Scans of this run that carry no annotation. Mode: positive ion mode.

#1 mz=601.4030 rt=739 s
m/z | 102.0980 | 117.0927 | 175.1329 | 176.1321 | 177.0287 | 215.1687 | 239.2584 | 255.1575 | 291.1624 | 293.1264 | 298.7948 | 323.0947 | 335.9451 | 410.2228 | 453.3575 | 463.1887 | 505.3258 | 513.1303 | 544.2827 | 554.0190 | 560.2826 | 575.8576
abundance | 279 | 251 | 232 | 232 | 255 | 279 | 325 | 255 | 255 | 441 | 999 | 337 | 592 | 232 | 221 | 244 | 232 | 325 | 290 | 232 | 232 | 279

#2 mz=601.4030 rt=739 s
m/z | 115.0716 | 115.0793 | 175.1221 | 196.0058 | 233.1342 | 233.1759 | 267.0089 | 289.1081 | 297.0356 | 329.1653 | 331.2156 | 380.1549 | 386.0938 | 416.7769 | 437.1346 | 447.2970 | 476.5567 | 502.4718 | 505.3402 | 568.3729 | 572.3813
abundance | 625 | 500 | 550 | 749 | 725 | 600 | 824 | 500 | 625 | 575 | 600 | 525 | 525 | 675 | 550 | 600 | 575 | 849 | 799 | 650 | 999

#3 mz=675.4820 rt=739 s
m/z | 117.0910 | 133.0845 | 159.1401 | 186.1275 | 187.0718 | 217.0512 | 298.1536 | 301.0762 | 445.2246 | 470.3294 | 493.2872 | 530.3541 | 569.8394 | 591.3535 | 594.9338 | 597.3889 | 617.5014 | 634.4420 | 636.3255 | 659.4715 | 663.8067 | 673.4241
abundance | 358 | 328 | 283 | 298 | 358 | 462 | 999 | 373 | 313 | 686 | 298 | 298 | 790 | 492 | 298 | 582 | 388 | 388 | 298 | 373 | 656 | 447

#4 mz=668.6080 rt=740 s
m/z | 115.0688 | 115.1122 | 215.1315 | 216.1482 | 233.1675 | 251.0242 | 271.2648 | 283.2647 | 283.2805 | 284.2598 | 287.2604 | 305.1963 | 311.2846 | 311.3006 | 312.2979 | 318.0870 | 380.9458 | 381.2375 | 382.2329 | 584.9838 | 604.3796 | 635.4384
abundance | 29 | 29 | 24 | 28 | 24 | 23 | 28 | 999 | 158 | 120 | 24 | 24 | 186 | 276 | 53 | 28 | 29 | 24 | 48 | 26 | 50 | 53

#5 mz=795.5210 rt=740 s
m/z | 206.1405 | 217.1560 | 283.2635 | 310.9186 | 361.2421 | 409.7703 | 479.3395 | 568.1638 | 589.8228 | 593.2188 | 597.8755 | 612.9098 | 622.8958 | 668.9720 | 707.9710 | 736.8454 | 744.9771 | 754.9313 | 763.0034 | 768.4794 | 775.2921 | 795.5187
abundance | 26 | 21 | 22 | 23 | 18 | 18 | 40 | 18 | 18 | 21 | 18 | 32 | 31 | 23 | 30 | 29 | 21 | 69 | 19 | 20 | 19 | 999

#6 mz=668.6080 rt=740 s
m/z | 205.1418 | 210.1492 | 227.1199 | 271.2625 | 283.2560 | 283.2668 | 284.2634 | 284.2850 | 311.2936 | 312.3074 | 375.1943 | 384.1838 | 391.3243 | 395.8391 | 437.8605 | 463.2454 | 468.9684 | 499.0132 | 514.9894 | 634.4343 | 634.9479 | 651.4131
abundance | 66 | 44 | 44 | 56 | 269 | 755 | 116 | 121 | 999 | 66 | 42 | 41 | 39 | 65 | 44 | 44 | 48 | 51 | 44 | 44 | 56 | 66

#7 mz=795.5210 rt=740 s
m/z | 100.1177 | 206.9028 | 214.0822 | 220.1360 | 373.8520 | 393.1362 | 474.3543 | 482.5913 | 501.7305 | 506.6030 | 534.7788 | 544.0801 | 618.3126 | 653.6780 | 687.0768 | 711.1169 | 713.9636 | 754.9289 | 766.4931 | 777.1380 | 788.0079 | 795.5274
abundance | 26 | 11 | 11 | 11 | 14 | 13 | 12 | 11 | 11 | 19 | 11 | 13 | 11 | 13 | 11 | 11 | 15 | 12 | 15 | 12 | 18 | 999

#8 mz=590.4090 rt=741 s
m/z | 89.0579 | 101.0893 | 108.0852 | 115.0751 | 117.0966 | 132.0351 | 191.1382 | 227.1095 | 231.1069 | 239.9984 | 243.9439 | 275.0038 | 283.8383 | 347.7653 | 390.2807 | 419.2826 | 453.7851 | 514.3431 | 545.3615 | 563.3595 | 572.4069 | 590.4062
abundance | 215 | 236 | 451 | 516 | 462 | 301 | 215 | 204 | 279 | 258 | 215 | 269 | 204 | 387 | 311 | 226 | 236 | 333 | 580 | 322 | 279 | 999

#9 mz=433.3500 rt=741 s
m/z | 87.0452 | 144.9998 | 149.1508 | 149.9882 | 167.0699 | 191.1750 | 201.0506 | 203.0713 | 215.0967 | 232.9846 | 236.1700 | 251.0960 | 267.1982 | 277.1781 | 280.1209 | 288.1843 | 308.9939 | 374.9892 | 385.2892 | 392.2530 | 393.2994 | 401.1282
abundance | 538 | 486 | 486 | 538 | 743 | 486 | 845 | 512 | 999 | 563 | 512 | 870 | 461 | 461 | 486 | 486 | 486 | 845 | 512 | 589 | 922 | 486

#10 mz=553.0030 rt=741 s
m/z | 124.1069 | 175.1286 | 203.0922 | 208.0702 | 243.1121 | 283.9659 | 295.1889 | 307.0854 | 337.2020 | 384.8056 | 386.2009 | 393.1105 | 417.0221 | 430.9286 | 438.0999 | 472.3084 | 479.3540 | 492.3767 | 507.4492 | 512.4114 | 522.1584
abundance | 723 | 999 | 792 | 896 | 620 | 620 | 723 | 964 | 861 | 723 | 723 | 827 | 689 | 827 | 620 | 620 | 620 | 654 | 827 | 620 | 723

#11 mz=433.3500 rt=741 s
m/z | 80.9782 | 144.9983 | 151.1070 | 154.0631 | 159.1057 | 203.1922 | 207.1329 | 245.0705 | 261.1880 | 275.1037 | 290.1934 | 326.9685 | 331.1909 | 335.1908 | 352.1275 | 362.3000 | 393.2686 | 393.3015 | 415.3300 | 416.2155 | 416.2867
abundance | 468 | 343 | 328 | 297 | 375 | 453 | 718 | 281 | 281 | 312 | 500 | 312 | 343 | 437 | 328 | 999 | 375 | 312 | 281 | 718 | 422

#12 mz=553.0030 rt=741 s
m/z | 101.0578 | 151.0349 | 223.0673 | 267.2024 | 268.2935 | 270.2060 | 284.2270 | 285.0961 | 286.9430 | 322.2733 | 412.3951 | 441.2360 | 451.4759 | 461.1624 | 472.2187 | 494.2717 | 508.4237 | 510.4042 | 517.3771 | 519.3260 | 535.3547 | 536.9856
abundance | 473 | 473 | 867 | 841 | 657 | 526 | 788 | 526 | 683 | 526 | 946 | 552 | 552 | 552 | 526 | 500 | 710 | 631 | 867 | 526 | 867 | 999

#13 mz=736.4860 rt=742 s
m/z | 115.0755 | 161.1166 | 215.0444 | 233.2187 | 289.1227 | 327.2448 | 363.1534 | 405.3942 | 414.8562 | 435.2581 | 471.2355 | 528.3291 | 618.0828 | 622.2108 | 626.0124 | 631.3625 | 657.6064 | 667.6779 | 718.2312 | 722.6419 | 727.4590 | 736.4955
abundance | 10 | 13 | 18 | 10 | 11 | 21 | 9 | 9 | 11 | 10 | 13 | 11 | 10 | 14 | 10 | 12 | 23 | 14 | 15 | 9 | 11 | 999

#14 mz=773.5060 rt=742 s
m/z | 101.0628 | 175.1346 | 198.1320 | 221.0920 | 236.1840 | 297.1808 | 327.1980 | 355.2648 | 394.8079 | 396.9438 | 450.9691 | 452.1046 | 453.1622 | 500.9277 | 540.2242 | 552.0060 | 566.2990 | 610.8737 | 680.7775 | 760.0993 | 768.3386 | 773.5067
abundance | 25 | 32 | 17 | 13 | 19 | 16 | 12 | 19 | 14 | 12 | 12 | 17 | 17 | 15 | 25 | 17 | 14 | 16 | 22 | 14 | 14 | 999

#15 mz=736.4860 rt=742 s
m/z | 103.0777 | 109.0991 | 117.0590 | 182.8924 | 233.0493 | 391.1151 | 395.0243 | 450.2090 | 450.8850 | 454.4071 | 460.8698 | 482.2416 | 500.2067 | 543.8096 | 593.8801 | 689.1423 | 690.4714 | 696.1525 | 706.9896 | 707.9789 | 718.6508 | 736.4914
abundance | 15 | 9 | 8 | 18 | 16 | 9 | 14 | 9 | 18 | 11 | 9 | 9 | 25 | 21 | 9 | 9 | 12 | 11 | 14 | 10 | 9 | 999

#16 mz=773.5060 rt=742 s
m/z | 117.0908 | 131.0671 | 133.0787 | 137.1015 | 147.0985 | 175.1265 | 194.9979 | 219.1566 | 222.1000 | 262.0705 | 347.1827 | 381.0621 | 416.1296 | 429.1862 | 473.1884 | 503.8859 | 612.3137 | 616.1787 | 648.3143 | 688.9026 | 764.7720 | 773.5140
abundance | 11 | 9 | 13 | 10 | 9 | 12 | 10 | 8 | 9 | 9 | 13 | 9 | 9 | 9 | 11 | 9 | 9 | 15 | 13 | 9 | 28 | 999

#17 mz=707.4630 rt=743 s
m/z | 133.0881 | 138.9029 | 192.1272 | 219.1273 | 245.0739 | 251.1674 | 323.2953 | 329.2154 | 334.0485 | 385.2779 | 463.0575 | 466.7805 | 467.1364 | 485.2233 | 561.8742 | 572.3632 | 579.2438 | 590.0389 | 612.3173 | 632.3679 | 666.8870 | 673.4228
abundance | 521 | 564 | 434 | 500 | 630 | 434 | 608 | 434 | 456 | 456 | 738 | 543 | 478 | 564 | 999 | 586 | 586 | 456 | 521 | 434 | 630 | 500

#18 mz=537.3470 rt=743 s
m/z | 115.0738 | 123.0794 | 184.1348 | 190.9415 | 199.0167 | 208.1793 | 215.1217 | 222.1599 | 256.2728 | 283.3096 | 287.0981 | 309.2798 | 316.2961 | 327.2713 | 414.8189 | 453.2383 | 470.0843 | 477.1877 | 520.3242 | 525.3284 | 528.1474 | 537.3403
abundance | 218 | 253 | 287 | 287 | 436 | 436 | 310 | 276 | 287 | 379 | 230 | 276 | 276 | 310 | 299 | 241 | 356 | 528 | 310 | 241 | 230 | 999

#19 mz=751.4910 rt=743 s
m/z | 114.0967 | 119.0933 | 137.1084 | 203.1710 | 314.2864 | 354.0934 | 375.9212 | 412.4290 | 471.2404 | 495.3426 | 574.3228 | 577.8016 | 588.3900 | 598.6765 | 656.5013 | 676.3911 | 709.4384 | 715.3743 | 715.8976 | 721.4506 | 724.9950 | 751.4966
abundance | 25 | 17 | 62 | 15 | 14 | 21 | 19 | 17 | 21 | 14 | 14 | 17 | 37 | 29 | 14 | 22 | 25 | 15 | 23 | 18 | 31 | 999

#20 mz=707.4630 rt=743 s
m/z | 108.0905 | 116.0841 | 245.1249 | 274.1840 | 283.2788 | 308.0482 | 311.2910 | 323.3026 | 331.1871 | 385.1924 | 395.2993 | 400.2627 | 423.0642 | 430.6586 | 452.2660 | 460.3830 | 476.3990 | 504.3040 | 505.2534 | 568.4726 | 626.9786 | 690.2858
abundance | 999 | 253 | 380 | 324 | 619 | 689 | 394 | 394 | 422 | 253 | 253 | 296 | 296 | 281 | 296 | 394 | 253 | 281 | 267 | 338 | 633 | 281

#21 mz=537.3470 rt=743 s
m/z | 198.0816 | 207.1345 | 234.0938 | 273.1425 | 285.1056 | 293.1454 | 340.1970 | 393.2277 | 393.2680 | 413.2452 | 415.2617 | 479.4188 | 489.3018 | 496.3046 | 497.1942 | 501.3938 | 506.8088 | 507.3531 | 507.6555 | 520.4855 | 521.2969 | 537.3466
abundance | 298 | 358 | 313 | 447 | 328 | 313 | 328 | 328 | 686 | 388 | 492 | 403 | 313 | 358 | 388 | 373 | 313 | 403 | 999 | 447 | 313 | 969

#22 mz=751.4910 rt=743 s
m/z | 121.0715 | 262.0231 | 314.7378 | 378.8687 | 412.2836 | 456.3741 | 505.5466 | 530.0314 | 543.0641 | 575.0553 | 587.2115 | 611.8053 | 659.7380 | 678.3804 | 691.9688 | 711.5770 | 751.4971
abundance | 11 | 12 | 12 | 9 | 9 | 13 | 10 | 11 | 13 | 10 | 12 | 13 | 9 | 10 | 9 | 11 | 999

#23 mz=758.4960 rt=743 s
m/z | 173.1345 | 217.1504 | 227.2039 | 257.2406 | 305.2077 | 369.1026 | 369.2541 | 388.3522 | 405.3455 | 406.3098 | 414.7936 | 450.3984 | 485.2912 | 503.9056 | 524.4863 | 544.8005 | 575.0173 | 612.3969 | 714.1438 | 717.5066 | 738.5354 | 750.6652
abundance | 531 | 312 | 312 | 297 | 390 | 359 | 999 | 312 | 312 | 468 | 328 | 421 | 453 | 562 | 281 | 344 | 344 | 312 | 297 | 375 | 281 | 453

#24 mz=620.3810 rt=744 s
m/z | 79.0672 | 175.1302 | 175.1364 | 195.0959 | 203.0727 | 204.1560 | 233.1737 | 245.0742 | 322.9168 | 323.1755 | 339.2829 | 341.2491 | 364.0844 | 416.9215 | 445.4440 | 476.2910 | 526.2802 | 558.0268 | 560.3719 | 585.3886 | 602.4210 | 604.1818
abundance | 539 | 270 | 999 | 255 | 993 | 298 | 355 | 511 | 355 | 482 | 270 | 255 | 369 | 312 | 284 | 865 | 369 | 397 | 582 | 284 | 553 | 284

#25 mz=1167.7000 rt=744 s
m/z | 495.3152 | 677.0770 | 728.4674 | 735.4549 | 812.5074 | 823.4088 | 869.6062 | 915.2108 | 1007.9796 | 1013.2385 | 1036.3043 | 1085.9407 | 1100.9825 | 1151.5096 | 1158.6191 | 1163.3896
abundance | 305 | 305 | 389 | 389 | 322 | 440 | 305 | 457 | 728 | 542 | 999 | 339 | 339 | 322 | 559 | 305

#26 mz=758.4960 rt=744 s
m/z | 108.0566 | 184.0732 | 184.0807 | 191.1319 | 217.0323 | 262.1815 | 271.2581 | 272.2806 | 341.1493 | 390.1764 | 416.1539 | 443.3180 | 492.1205 | 503.1093 | 504.4259 | 620.2382 | 639.7269 | 666.9440 | 722.0690 | 741.5436 | 742.0151 | 758.4991
abundance | 19 | 34 | 19 | 24 | 20 | 19 | 21 | 26 | 28 | 27 | 26 | 22 | 20 | 17 | 18 | 17 | 25 | 17 | 16 | 37 | 24 | 999

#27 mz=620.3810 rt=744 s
m/z | 117.0905 | 147.0398 | 175.1351 | 243.0953 | 300.1975 | 311.2870 | 333.1965 | 340.2841 | 368.2855 | 388.0179 | 399.0288 | 421.4246 | 424.1102 | 427.2712 | 465.3326 | 478.8374 | 494.3089 | 521.2604 | 579.4067 | 593.3589 | 611.9332 | 614.4787
abundance | 549 | 549 | 500 | 549 | 600 | 500 | 749 | 500 | 525 | 525 | 924 | 525 | 849 | 624 | 500 | 574 | 849 | 500 | 574 | 549 | 924 | 999

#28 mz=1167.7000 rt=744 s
m/z | 569.1370 | 600.3975 | 655.7958 | 678.8990 | 765.7052 | 817.5345 | 826.4357 | 1044.9415 | 1106.8912 | 1166.0873 | 1167.7062
abundance | 119 | 192 | 126 | 119 | 166 | 245 | 146 | 166 | 119 | 318 | 999

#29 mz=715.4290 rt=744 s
m/z | 116.0809 | 153.0976 | 227.2288 | 233.0730 | 233.0848 | 267.1854 | 268.1842 | 271.2701 | 297.2846 | 301.0815 | 365.2712 | 479.2472 | 527.3451 | 582.3237 | 607.3754 | 608.9938 | 619.9375 | 633.0150 | 671.4269 | 680.3762 | 707.4669 | 715.4376
abundance | 12 | 12 | 8 | 8 | 10 | 7 | 7 | 20 | 7 | 8 | 14 | 9 | 18 | 11 | 8 | 10 | 8 | 21 | 10 | 8 | 9 | 999

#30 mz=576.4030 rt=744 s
m/z | 176.0249 | 207.1202 | 222.1244 | 229.1485 | 236.1306 | 250.1441 | 264.1596 | 290.1848 | 335.1486 | 349.1481 | 351.0803 | 373.9980 | 376.2203 | 425.3214 | 429.2740 | 432.9648 | 457.1861 | 481.3706 | 516.4540 | 536.2785 | 541.3076 | 561.3869
abundance | 310 | 243 | 378 | 270 | 297 | 999 | 864 | 256 | 418 | 256 | 243 | 283 | 297 | 378 | 270 | 743 | 283 | 283 | 270 | 770 | 283 | 432

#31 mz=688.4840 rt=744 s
m/z | 136.8642 | 161.1582 | 171.1003 | 209.1850 | 227.1285 | 228.1326 | 382.2591 | 397.2259 | 397.2393 | 398.2461 | 415.2174 | 415.2365 | 416.2379 | 483.3560 | 483.3788 | 487.7919 | 560.9245 | 564.3940 | 630.4142 | 653.4788 | 654.4711 | 671.6990
abundance | 91 | 111 | 405 | 131 | 832 | 225 | 111 | 999 | 320 | 131 | 137 | 875 | 151 | 359 | 944 | 135 | 114 | 101 | 101 | 721 | 407 | 118

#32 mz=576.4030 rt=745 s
m/z | 95.0858 | 129.0701 | 155.1845 | 203.1593 | 245.1142 | 267.1705 | 268.1399 | 278.1519 | 290.2561 | 319.0569 | 349.1311 | 352.2850 | 363.0961 | 403.1255 | 430.1122 | 437.2216 | 447.4127 | 451.0724 | 549.0885 | 549.2509 | 558.5312 | 566.9038
abundance | 222 | 361 | 231 | 176 | 213 | 351 | 176 | 176 | 999 | 361 | 222 | 305 | 194 | 342 | 222 | 666 | 351 | 231 | 185 | 203 | 278 | 361

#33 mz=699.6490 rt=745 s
m/z | 86.1122 | 109.0978 | 153.0599 | 180.0735 | 273.2598 | 294.0645 | 310.8651 | 311.2924 | 312.3019 | 312.3170 | 313.2597 | 313.3015 | 314.2995 | 314.3144 | 355.3777 | 362.1818 | 366.2577 | 397.7638 | 479.3137 | 538.1103 | 583.8199 | 651.3632
abundance | 104 | 67 | 67 | 62 | 90 | 67 | 101 | 420 | 999 | 202 | 56 | 694 | 130 | 458 | 62 | 56 | 87 | 62 | 59 | 95 | 59 | 70

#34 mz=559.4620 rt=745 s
m/z | 63.8872 | 175.1348 | 225.0169 | 250.1797 | 251.1788 | 358.1967 | 436.2683 | 475.3193 | 516.3661
abundance | 33 | 27 | 21 | 999 | 155 | 21 | 35 | 37 | 28

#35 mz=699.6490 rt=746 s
m/z | 133.0712 | 133.0875 | 226.1658 | 247.1319 | 307.2097 | 311.2927 | 312.0357 | 312.2905 | 312.3019 | 313.2998 | 313.3173 | 314.3013 | 360.3307 | 444.1484 | 513.3938 | 513.8691 | 518.2693 | 594.8472 | 611.3898 | 618.9821 | 643.5345 | 683.1943
abundance | 122 | 249 | 145 | 151 | 116 | 220 | 133 | 448 | 999 | 371 | 475 | 220 | 139 | 139 | 156 | 168 | 457 | 203 | 197 | 122 | 127 | 185

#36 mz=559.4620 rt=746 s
m/z | 250.1817 | 251.1737 | 251.1924 | 253.3168 | 257.1920 | 262.1353 | 272.9320 | 302.9802 | 309.1923 | 311.2951 | 334.9766 | 348.1625 | 391.1678 | 401.2237 | 406.2758 | 469.3853 | 475.0876 | 525.0831 | 532.2602 | 535.3588 | 543.4151
abundance | 999 | 58 | 102 | 28 | 39 | 46 | 36 | 55 | 71 | 28 | 28 | 31 | 30 | 33 | 31 | 35 | 31 | 28 | 33 | 38 | 60

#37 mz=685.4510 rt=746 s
m/z | 115.0834 | 178.1267 | 261.1395 | 313.2921 | 359.2830 | 365.0297 | 384.2838 | 386.2546 | 387.7201 | 388.9815 | 446.1972 | 475.3302 | 481.7868 | 500.3611 | 517.1113 | 551.2569 | 563.5933 | 605.0536 | 610.8275 | 628.4282 | 662.8350 | 685.4602
abundance | 40 | 18 | 16 | 18 | 17 | 20 | 19 | 27 | 19 | 20 | 19 | 24 | 26 | 21 | 21 | 20 | 24 | 17 | 17 | 22 | 17 | 999

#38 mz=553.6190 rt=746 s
m/z | 101.0585 | 133.0940 | 157.0900 | 202.1181 | 226.9363 | 288.1538 | 323.1947 | 323.2794 | 336.9799 | 345.8212 | 361.2732 | 378.0753 | 384.2080 | 454.2230 | 461.4327 | 469.1573 | 470.8163 | 486.3150 | 512.3328 | 515.3621 | 524.3315 | 545.3904
abundance | 372 | 588 | 881 | 470 | 392 | 450 | 490 | 392 | 999 | 529 | 940 | 450 | 666 | 764 | 392 | 392 | 392 | 450 | 450 | 529 | 411 | 450

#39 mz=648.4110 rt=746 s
m/z | 149.0192 | 214.1435 | 223.8873 | 233.1887 | 251.1732 | 274.1692 | 293.0906 | 337.7611 | 342.0792 | 355.0637 | 402.0793 | 405.1024 | 417.7619 | 440.8079 | 492.3100 | 503.6963 | 596.1521 | 605.3582 | 606.2090 | 614.4126 | 620.4498 | 623.4016
abundance | 269 | 435 | 307 | 999 | 320 | 256 | 269 | 333 | 256 | 282 | 269 | 256 | 269 | 282 | 269 | 346 | 359 | 371 | 333 | 346 | 538 | 269

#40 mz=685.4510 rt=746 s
m/z | 108.0835 | 168.9732 | 177.1106 | 231.1579 | 232.1650 | 300.1815 | 370.1788 | 382.8090 | 383.2220 | 408.2582 | 444.9888 | 448.3109 | 524.6893 | 545.8646 | 566.3353 | 604.7695 | 604.9672 | 630.0915 | 644.9799 | 645.2302 | 669.2153 | 685.4551
abundance | 20 | 16 | 19 | 25 | 23 | 24 | 23 | 22 | 16 | 16 | 31 | 16 | 16 | 19 | 22 | 16 | 16 | 25 | 45 | 16 | 19 | 999

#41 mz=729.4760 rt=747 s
m/z | 117.0877 | 159.1329 | 198.1001 | 213.1009 | 326.8308 | 352.2095 | 443.1322 | 466.4317 | 548.2418 | 559.4749 | 574.4655 | 634.4017 | 641.4003 | 663.9384 | 669.4251 | 672.5884 | 700.7463 | 716.9731 | 729.4835
abundance | 8 | 8 | 8 | 7 | 8 | 11 | 8 | 8 | 22 | 13 | 10 | 7 | 15 | 16 | 8 | 8 | 9 | 9 | 999

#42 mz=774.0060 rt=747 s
m/z | 175.1348 | 190.0865 | 325.2301 | 339.0826 | 354.0311 | 419.0287 | 436.9530 | 438.8047 | 547.2617 | 575.3045 | 576.5622 | 618.5569 | 626.4801 | 643.7361 | 683.3906 | 709.4864 | 732.3138 | 737.5115 | 745.5956 | 774.0135
abundance | 33 | 33 | 85 | 66 | 43 | 47 | 28 | 32 | 33 | 69 | 33 | 54 | 50 | 33 | 32 | 90 | 28 | 85 | 50 | 999

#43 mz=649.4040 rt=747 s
m/z | 215.2073 | 247.1401 | 275.1313 | 276.2793 | 283.0587 | 323.1984 | 335.7169 | 374.2202 | 376.2666 | 398.0383 | 419.2434 | 423.2439 | 444.3659 | 535.2055 | 563.2998 | 566.9348 | 591.4139 | 600.1524 | 604.3890 | 612.8970 | 632.2606
abundance | 449 | 571 | 367 | 530 | 367 | 408 | 449 | 734 | 408 | 571 | 388 | 999 | 367 | 571 | 428 | 428 | 612 | 367 | 408 | 449 | 857

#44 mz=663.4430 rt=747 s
m/z | 103.0385 | 103.0749 | 133.0908 | 179.1819 | 200.1401 | 219.1701 | 355.1029 | 380.2825 | 400.7962 | 425.3677 | 442.1662 | 463.0316 | 469.1736 | 532.3433 | 542.3613 | 551.3212 | 551.3365 | 600.3868 | 615.4122 | 618.4142 | 621.3983 | 630.3881
abundance | 473 | 456 | 911 | 385 | 438 | 999 | 333 | 473 | 385 | 456 | 333 | 333 | 351 | 596 | 859 | 449 | 351 | 385 | 333 | 351 | 385 | 806

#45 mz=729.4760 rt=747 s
m/z | 154.1042 | 173.1138 | 173.1207 | 175.1384 | 333.0146 | 353.2288 | 432.2826 | 439.2133 | 464.3497 | 466.9781 | 576.2701 | 589.5084 | 600.9615 | 625.3848 | 627.9098 | 646.3013 | 648.9440 | 677.4577 | 685.6016 | 711.5298 | 722.3753 | 729.4849
abundance | 9 | 10 | 11 | 11 | 11 | 10 | 11 | 11 | 19 | 9 | 9 | 13 | 18 | 10 | 11 | 16 | 10 | 9 | 11 | 11 | 13 | 999

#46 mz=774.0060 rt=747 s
m/z | 189.1584 | 256.1728 | 280.2270 | 371.2700 | 381.0779 | 415.7761 | 445.1324 | 465.3614 | 474.9582 | 502.7109 | 513.9880 | 528.6471 | 596.1461 | 610.8603 | 623.3777 | 639.7052 | 689.1105 | 694.3751 | 700.4695 | 704.3649 | 732.9716 | 774.0035
abundance | 49 | 69 | 51 | 89 | 69 | 44 | 91 | 44 | 55 | 44 | 55 | 49 | 51 | 62 | 47 | 44 | 109 | 44 | 67 | 60 | 62 | 999

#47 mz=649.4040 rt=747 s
m/z | 135.0817 | 177.1184 | 233.2311 | 236.1210 | 271.1442 | 277.9280 | 309.7388 | 319.0096 | 331.2185 | 339.8873 | 364.1536 | 372.2710 | 379.1303 | 436.2149 | 477.2151 | 485.5895 | 540.3809 | 560.2122 | 586.3461 | 630.7228 | 631.3754 | 649.4099
abundance | 100 | 131 | 194 | 105 | 131 | 95 | 415 | 95 | 158 | 95 | 121 | 95 | 100 | 100 | 126 | 116 | 116 | 100 | 152 | 105 | 152 | 999

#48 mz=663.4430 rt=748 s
m/z | 222.1591 | 261.2001 | 271.1862 | 273.1462 | 287.1785 | 293.1502 | 375.2933 | 489.1192 | 531.3663 | 550.3148 | 578.3897 | 607.3913 | 615.0219 | 623.3242 | 643.4044 | 645.3946 | 645.4710 | 646.5079 | 655.4071
abundance | 347 | 264 | 291 | 333 | 416 | 250 | 347 | 749 | 402 | 277 | 250 | 305 | 402 | 901 | 319 | 388 | 999 | 291 | 388

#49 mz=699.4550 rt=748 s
m/z | 123.1141 | 219.0922 | 271.2597 | 288.8502 | 312.2897 | 312.3021 | 313.2935 | 333.0721 | 369.2979 | 401.0133 | 411.1172 | 454.9384 | 532.2104 | 544.3984 | 561.3291 | 655.0274 | 663.4968 | 683.3176 | 686.4720 | 699.4590
abundance | 55 | 37 | 33 | 30 | 30 | 42 | 84 | 30 | 30 | 32 | 38 | 57 | 68 | 33 | 40 | 30 | 95 | 50 | 32 | 999

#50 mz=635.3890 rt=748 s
m/z | 148.0825 | 231.0659 | 250.1888 | 271.1237 | 320.9891 | 348.2446 | 379.1687 | 399.2534 | 409.1047 | 463.3354 | 490.1090 | 500.3246 | 593.4031 | 605.5154 | 608.3907
abundance | 228 | 442 | 860 | 721 | 253 | 999 | 228 | 266 | 278 | 266 | 266 | 228 | 367 | 304 | 228

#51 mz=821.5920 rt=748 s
m/z | 76.9340 | 124.0796 | 131.0905 | 193.1132 | 237.1336 | 266.1786 | 283.2601 | 308.8646 | 372.7336 | 509.9997 | 523.7431 | 526.2776 | 613.4781 | 630.7124 | 634.3352 | 737.4210 | 737.5129 | 749.6202 | 771.4869 | 786.0265 | 821.5998
abundance | 23 | 26 | 27 | 23 | 44 | 27 | 23 | 23 | 27 | 21 | 21 | 22 | 31 | 25 | 22 | 31 | 21 | 23 | 33 | 49 | 999

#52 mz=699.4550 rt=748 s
m/z | 117.0863 | 210.1889 | 269.1437 | 311.2968 | 312.3034 | 313.2667 | 313.3032 | 353.1378 | 359.1357 | 408.6854 | 432.2697 | 553.4578 | 561.3726 | 569.0031 | 612.9122 | 655.4586 | 663.9225 | 670.4324 | 675.4113 | 699.4589
abundance | 28 | 51 | 26 | 174 | 98 | 28 | 157 | 37 | 57 | 26 | 26 | 26 | 41 | 29 | 56 | 31 | 31 | 37 | 32 | 999

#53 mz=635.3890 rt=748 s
m/z | 155.0322 | 188.1088 | 200.9438 | 223.8840 | 233.1823 | 249.1830 | 263.1613 | 283.8463 | 374.3038 | 399.1628 | 426.0166 | 436.9981 | 439.2921 | 506.5502 | 514.9587 | 554.4765 | 607.3677 | 616.3941 | 616.5137
abundance | 316 | 775 | 204 | 224 | 285 | 194 | 214 | 836 | 204 | 204 | 184 | 204 | 224 | 622 | 184 | 245 | 999 | 326 | 265

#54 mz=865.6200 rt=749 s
m/z | 117.0974 | 159.1412 | 211.0589 | 311.2446 | 444.0222 | 487.2853 | 516.8682 | 596.3519 | 601.0839 | 602.3817 | 620.3060 | 718.9872 | 730.4843 | 813.4169 | 821.3802 | 850.9856 | 865.6224
abundance | 47 | 88 | 47 | 62 | 67 | 47 | 60 | 52 | 86 | 60 | 57 | 47 | 54 | 49 | 57 | 52 | 999

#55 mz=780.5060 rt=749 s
m/z | 193.0907 | 267.9576 | 360.1010 | 388.2075 | 438.9364 | 462.3077 | 484.8870 | 514.4232 | 575.5612 | 582.4088 | 603.5281 | 651.3066 | 690.4288 | 716.5023 | 744.4585 | 780.4947
abundance | 205 | 307 | 171 | 333 | 273 | 171 | 179 | 162 | 376 | 162 | 299 | 213 | 179 | 162 | 213 | 999

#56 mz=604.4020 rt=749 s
m/z | 205.9748 | 248.1287 | 261.1505 | 270.1466 | 282.1638 | 305.1756 | 393.0517 | 399.8252 | 426.9997 | 427.2676 | 436.2035 | 446.2994 | 451.2559 | 532.3338 | 536.4123 | 543.4531 | 546.3317 | 563.3281 | 567.3494 | 568.3743 | 587.2813
abundance | 316 | 263 | 263 | 329 | 316 | 302 | 237 | 263 | 263 | 237 | 316 | 368 | 342 | 329 | 368 | 894 | 237 | 999 | 355 | 276 | 263

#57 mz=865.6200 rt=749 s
m/z | 131.0718 | 217.1861 | 274.1682 | 411.7652 | 417.7604 | 664.7375 | 780.5425 | 830.0737 | 832.0500 | 865.6314
abundance | 449 | 587 | 466 | 933 | 363 | 415 | 380 | 898 | 432 | 999

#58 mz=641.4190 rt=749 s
m/z | 89.0564 | 117.0900 | 133.0864 | 265.8318 | 281.0716 | 283.2544 | 301.0779 | 319.2228 | 397.7736 | 403.2347 | 406.2884 | 439.0940 | 453.3421 | 466.2690 | 499.0980 | 536.0983 | 599.7090 | 601.3970 | 605.4853 | 611.4189 | 612.4507 | 623.4866
abundance | 512 | 461 | 512 | 615 | 512 | 512 | 538 | 487 | 999 | 512 | 564 | 461 | 512 | 512 | 512 | 615 | 641 | 512 | 564 | 512 | 820 | 897

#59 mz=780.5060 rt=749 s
m/z | 115.1228 | 117.0502 | 117.0872 | 223.1375 | 241.0381 | 251.0771 | 337.1608 | 369.2271 | 403.1937 | 413.0406 | 453.2275 | 455.3665 | 475.7750 | 503.9418 | 542.3905 | 550.3732 | 597.1508 | 703.3564 | 752.0105 | 773.2793 | 775.4076 | 776.8931
abundance | 999 | 290 | 403 | 419 | 354 | 290 | 371 | 387 | 564 | 322 | 484 | 435 | 354 | 338 | 532 | 403 | 306 | 322 | 322 | 516 | 387 | 371

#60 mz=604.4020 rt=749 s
m/z | 82.9502 | 163.1492 | 213.1137 | 225.8757 | 245.1442 | 293.1128 | 349.2582 | 415.0863 | 428.8233 | 429.3177 | 441.3687 | 444.3097 | 465.4839 | 479.1699 | 489.1097 | 520.3242 | 520.3898 | 548.8157 | 563.3595 | 569.4030 | 575.3693 | 604.4016
abundance | 73 | 95 | 95 | 80 | 95 | 95 | 73 | 91 | 80 | 175 | 95 | 95 | 84 | 80 | 87 | 124 | 69 | 73 | 87 | 87 | 98 | 999

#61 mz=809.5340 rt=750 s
m/z | 519.2189 | 528.2853 | 534.8327 | 553.2606 | 610.9836 | 641.2779 | 695.8630 | 724.6304 | 730.5659 | 740.3736 | 748.5013 | 753.4148 | 764.5020 | 768.9958 | 774.0782 | 783.7463 | 809.5405
abundance | 32 | 159 | 31 | 32 | 74 | 56 | 46 | 34 | 38 | 32 | 43 | 31 | 44 | 67 | 53 | 36 | 999

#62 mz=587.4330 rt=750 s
m/z | 147.0810 | 157.0839 | 236.1430 | 259.0045 | 260.8465 | 277.1472 | 287.1070 | 301.0815 | 323.3727 | 355.1416 | 392.3279 | 416.1478 | 428.2250 | 461.2546 | 489.3681 | 491.3954 | 501.4012 | 503.1731 | 515.9720 | 519.0820 | 540.0272 | 553.3569
abundance | 604 | 321 | 999 | 247 | 370 | 444 | 432 | 580 | 271 | 234 | 296 | 666 | 370 | 259 | 296 | 247 | 308 | 308 | 247 | 407 | 296 | 284

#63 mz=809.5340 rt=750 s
m/z | 253.1844 | 327.2415 | 341.8996 | 449.0505 | 451.2800 | 481.2551 | 508.0235 | 629.1890 | 658.3312 | 689.4811 | 693.9733 | 720.0103 | 751.3157 | 775.9812 | 780.5630 | 796.5175 | 809.5405
abundance | 29 | 22 | 30 | 28 | 35 | 21 | 93 | 21 | 28 | 21 | 23 | 39 | 21 | 39 | 27 | 27 | 999

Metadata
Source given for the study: cover crops
Preparation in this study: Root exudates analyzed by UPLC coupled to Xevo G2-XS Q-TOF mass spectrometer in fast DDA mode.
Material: root exudate
Study: CoverCrop RootExudates LCMS/MS DDA
MassIVE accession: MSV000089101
